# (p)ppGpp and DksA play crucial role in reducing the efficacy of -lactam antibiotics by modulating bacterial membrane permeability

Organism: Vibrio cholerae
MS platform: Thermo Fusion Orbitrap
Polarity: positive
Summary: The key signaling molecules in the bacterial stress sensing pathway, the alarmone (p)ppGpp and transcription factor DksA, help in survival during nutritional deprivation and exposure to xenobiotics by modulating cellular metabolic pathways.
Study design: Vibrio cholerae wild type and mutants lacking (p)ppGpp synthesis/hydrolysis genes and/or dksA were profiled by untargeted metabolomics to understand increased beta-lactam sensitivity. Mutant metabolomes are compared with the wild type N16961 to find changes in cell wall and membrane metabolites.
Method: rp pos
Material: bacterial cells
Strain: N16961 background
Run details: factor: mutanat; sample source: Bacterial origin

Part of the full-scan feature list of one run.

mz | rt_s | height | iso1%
165.1638 | 112 | 5.6e3 | -
431.0681 | 112 | 4.9e3 | -
107.0009 | 112 | 4.6e3 | -
179.1063 | 112 | 4.3e3 | -
226.1591 | 112 | 3.6e3 | -
280.0968 | 112 | 3.0e3 | -
165.0910 | 114 | 3.7e4 | -
290.1347 | 114 | 1.6e4 | -
184.0581 | 114 | 8.3e3 | -
118.0500 | 114 | 4.4e3 | -
191.1794 | 114 | 3.9e3 | -
117.1023 | 114 | 3.9e3 | -
172.1414 | 114 | 3.2e3 | -
83.0493 | 114 | 3.1e3 | -
243.1956 | 114 | 3.1e3 | -
120.9809 | 116 | 2.4e4 | -
115.1119 | 116 | 2.1e4 | -
269.2476 | 116 | 1.9e4 | -
158.1540 | 116 | 1.9e4 | -
198.9849 | 116 | 1.6e4 | -
223.1601 | 116 | 6.6e3 | -
189.0006 | 116 | 6.3e3 | -
109.0761 | 116 | 5.8e3 | -
110.1046 | 116 | 5.7e3 | -
302.1721 | 116 | 4.4e3 | -
100.0394 | 116 | 3.5e3 | -
383.1679 | 116 | 3.3e3 | -
306.2428 | 116 | 3.2e3 | -
181.0285 | 116 | 3.2e3 | -
164.9846 | 116 | 3.1e3 | -
239.1490 | 116 | 3.0e3 | -
148.9758 | 118 | 3.3e4 | -
227.9384 | 118 | 8.8e3 | -
235.2461 | 118 | 7.3e3 | -
278.1834 | 118 | 5.7e3 | -
201.1849 | 118 | 4.7e3 | -
81.0449 | 118 | 4.2e3 | -
207.2108 | 118 | 4.1e3 | -
428.3817 | 118 | 4.1e3 | -
187.1693 | 118 | 3.9e3 | -
245.9491 | 118 | 3.5e3 | -
234.9517 | 118 | 3.4e3 | -
193.1587 | 120 | 2.7e4 | -
278.5726 | 120 | 2.2e4 | -
200.1757 | 120 | 1.0e4 | -
184.9693 | 120 | 7.3e3 | -
97.0077 | 120 | 5.5e3 | -
167.9716 | 120 | 5.4e3 | -
115.0389 | 120 | 4.9e3 | -
141.0547 | 120 | 4.7e3 | -
297.2789 | 120 | 4.7e3 | -
193.0288 | 120 | 4.5e3 | -
155.0703 | 120 | 3.9e3 | -
391.1155 | 120 | 3.5e3 | -
266.0425 | 121 | 1.8e4 | -
270.0139 | 121 | 1.5e4 | -
106.9921 | 121 | 8.9e3 | -
118.0686 | 121 | 6.2e3 | -
225.1962 | 121 | 4.7e3 | -
187.0965 | 121 | 4.3e3 | -
147.0139 | 121 | 4.0e3 | -
115.0867 | 121 | 3.9e3 | -
279.2724 | 121 | 3.3e3 | -
521.1363 | 121 | 2.9e3 | -
143.9591 | 121 | 2.9e3 | -
214.1883 | 121 | 2.7e3 | -
271.2632 | 123 | 1.7e4 | 23
86.9929 | 123 | 1.3e4 | -
93.0128 | 123 | 5.4e3 | -
103.0391 | 123 | 4.8e3 | -
107.9669 | 123 | 4.7e3 | -
142.1309 | 123 | 4.0e3 | -
242.2196 | 123 | 2.9e3 | -
332.0755 | 125 | 3.5e4 | -
224.0633 | 125 | 3.1e4 | -
143.1431 | 125 | 1.8e4 | -
157.1587 | 125 | 1.5e4 | -
183.1744 | 125 | 1.4e4 | -
239.0950 | 125 | 7.7e3 | -
375.2240 | 125 | 6.5e3 | -
223.1603 | 125 | 5.5e3 | -
240.1652 | 125 | 5.2e3 | -
146.9376 | 125 | 5.2e3 | -
270.2509 | 125 | 3.6e3 | -
354.0575 | 125 | 3.3e3 | -
217.1183 | 127 | 2.8e4 | -
299.0793 | 127 | 1.4e4 | -
151.0754 | 127 | 1.3e4 | -
183.1015 | 127 | 8.8e3 | -
132.9983 | 127 | 7.6e3 | -
129.0547 | 127 | 6.6e3 | -
186.1595 | 127 | 4.0e3 | -
142.0863 | 127 | 3.6e3 | -
259.1037 | 128 | 3.1e4 | -
188.1156 | 128 | 1.2e4 | -
255.2683 | 128 | 1.1e4 | -
205.1183 | 128 | 8.6e3 | -
203.0811 | 128 | 7.3e3 | -
205.0194 | 128 | 7.0e3 | -
212.0530 | 128 | 6.1e3 | -
376.2596 | 128 | 6.0e3 | -
175.1329 | 128 | 5.6e3 | -
159.1016 | 128 | 4.2e3 | -
359.2106 | 128 | 3.8e3 | -
201.1122 | 128 | 3.4e3 | -
177.1274 | 128 | 3.1e3 | -
112.0839 | 128 | 2.8e3 | -
259.0300 | 130 | 2.8e4 | -
115.0391 | 130 | 2.5e4 | -
279.0292 | 130 | 2.4e4 | -
290.9798 | 130 | 2.3e4 | -
311.0554 | 130 | 1.9e4 | -
321.9983 | 130 | 1.5e4 | -
415.0162 | 130 | 1.3e4 | -
187.0088 | 130 | 1.3e4 | -
281.0856 | 130 | 1.2e4 | -
296.9895 | 130 | 1.2e4 | -
281.0512 | 130 | 1.1e4 | -
303.0064 | 130 | 8.2e3 | -
156.9809 | 130 | 6.8e3 | -
235.9615 | 130 | 5.6e3 | -
442.3009 | 130 | 4.6e3 | -
238.9799 | 130 | 4.3e3 | -
281.0119 | 130 | 4.2e3 | -
236.2091 | 130 | 3.9e3 | -
70.0653 | 130 | 3.3e3 | -
162.9978 | 132 | 3.1e4 | -
286.0898 | 132 | 2.4e4 | -
299.0618 | 132 | 2.3e4 | -
174.9914 | 132 | 2.1e4 | -
218.9587 | 132 | 2.0e4 | -
135.0805 | 132 | 1.9e4 | -
297.0398 | 132 | 1.8e4 | -
207.0080 | 132 | 1.6e4 | -
203.1836 | 132 | 1.5e4 | -
281.0246 | 132 | 1.4e4 | -
221.0237 | 132 | 1.3e4 | -
119.0340 | 132 | 1.2e4 | -
73.0286 | 132 | 1.2e4 | -
293.0448 | 132 | 1.0e4 | -
249.9771 | 132 | 9.6e3 | -
299.2946 | 132 | 8.8e3 | -
246.0973 | 132 | 7.7e3 | -
193.1221 | 132 | 7.1e3 | -
369.3517 | 132 | 6.6e3 | -
373.1899 | 132 | 6.4e3 | -
194.1621 | 132 | 5.2e3 | -
179.0131 | 132 | 4.9e3 | -
424.1024 | 132 | 4.1e3 | -
239.0342 | 132 | 3.9e3 | -
208.9299 | 132 | 3.9e3 | -
152.0165 | 132 | 2.6e3 | -
220.9969 | 134 | 1.1e4 | -
229.2163 | 134 | 9.6e3 | -
264.1079 | 134 | 7.9e3 | -
193.0020 | 134 | 5.9e3 | -
299.0853 | 134 | 5.1e3 | -
174.1277 | 134 | 4.1e3 | -
75.0442 | 135 | 2.1e4 | -
167.0554 | 135 | 1.2e4 | -
249.0540 | 135 | 1.0e4 | -
111.0442 | 135 | 9.0e3 | -
213.1486 | 135 | 5.5e3 | -
105.0034 | 137 | 2.4e4 | -
277.1799 | 137 | 2.2e4 | -
97.1013 | 137 | 1.9e4 | -
463.1458 | 137 | 1.3e4 | -
167.1067 | 137 | 1.2e4 | -
152.9975 | 137 | 1.1e4 | -
269.1608 | 137 | 1.0e4 | -
237.1848 | 137 | 5.6e3 | -
289.2374 | 137 | 4.9e3 | -
257.2475 | 139 | 2.2e4 | -
278.5726 | 139 | 1.8e4 | -
375.0952 | 139 | 1.3e4 | -
348.0705 | 139 | 6.5e3 | -
430.0885 | 139 | 6.5e3 | -
556.1379 | 139 | 6.2e3 | -
265.2526 | 139 | 6.2e3 | -
126.0550 | 139 | 5.4e3 | -
107.9669 | 139 | 4.5e3 | -
146.0812 | 139 | 4.4e3 | -
116.0165 | 139 | 3.9e3 | -
253.1800 | 139 | 3.2e3 | -
118.9427 | 141 | 2.3e4 | -
183.1014 | 141 | 8.2e3 | -
71.0493 | 141 | 7.8e3 | -
193.1219 | 141 | 5.4e3 | -
301.0586 | 141 | 5.1e3 | -
218.2196 | 141 | 4.9e3 | -
223.1602 | 141 | 4.3e3 | -
394.3470 | 141 | 4.0e3 | -
143.0340 | 141 | 3.6e3 | -
142.1308 | 141 | 3.4e3 | -
128.1071 | 141 | 3.2e3 | -
229.1799 | 141 | 3.1e3 | -
359.3156 | 141 | 3.0e3 | -
134.9869 | 143 | 1.2e4 | -
133.1012 | 143 | 9.8e3 | -
344.1106 | 143 | 9.5e3 | -
